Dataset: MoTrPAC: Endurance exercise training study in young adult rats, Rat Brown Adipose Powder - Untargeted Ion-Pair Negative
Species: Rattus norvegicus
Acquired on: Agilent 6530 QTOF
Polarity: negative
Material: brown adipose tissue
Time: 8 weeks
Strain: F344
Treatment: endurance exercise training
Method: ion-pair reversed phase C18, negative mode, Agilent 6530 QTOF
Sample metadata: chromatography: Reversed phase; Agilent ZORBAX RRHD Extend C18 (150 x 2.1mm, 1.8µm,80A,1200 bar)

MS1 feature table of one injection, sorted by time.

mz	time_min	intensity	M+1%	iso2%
63.454	8.55	3.4e3	-	-
1081.140	8.55	3.3e3	77	-
1140.106	8.55	3.2e3	67	36
896.617	8.55	3.0e3	86	-
61.856	8.55	2.6e3	-	-
62.227	8.55	2.5e3	-	-
61.115	8.55	2.4e3	-	-
316.073	8.55	2.4e3	-	-
663.136	8.55	2.4e3	-	-
63.294	8.55	2.2e3	-	-
1160.137	8.55	2.2e3	-	-
609.131	8.55	2.1e3	-	-
89.650	8.55	2.1e3	-	-
65.233	8.55	2.1e3	-	-
61.537	8.55	2.1e3	-	-
303.081	8.57	1.1e4	19	-
444.028	8.57	1.1e4	16	-
791.087	8.57	6.7e3	31	-
672.130	8.57	2.7e3	-	-
433.038	8.57	2.6e3	-	-
670.093	8.57	2.5e3	-	-
899.624	8.57	2.5e3	38	-
956.192	8.57	2.2e3	-	-
499.990	8.57	2.1e3	-	-
794.060	8.58	7.4e3	36	-
504.045	8.58	6.2e3	-	-
737.082	8.58	4.2e3	30	-
507.020	8.58	3.6e3	-	-
325.107	8.58	3.5e3	-	-
438.127	8.60	7.5e3	-	-
513.037	8.60	5.2e3	28	-
510.061	8.60	5.1e3	-	-
1163.103	8.60	4.9e3	42	-
509.994	8.60	4.8e3	-	-
450.041	8.60	4.5e3	-	-
1169.122	8.60	4.4e3	45	19
722.193	8.60	4.4e3	42	-
526.028	8.60	3.7e3	-	-
879.039	8.60	3.4e3	25	-
815.027	8.60	3.1e3	-	-
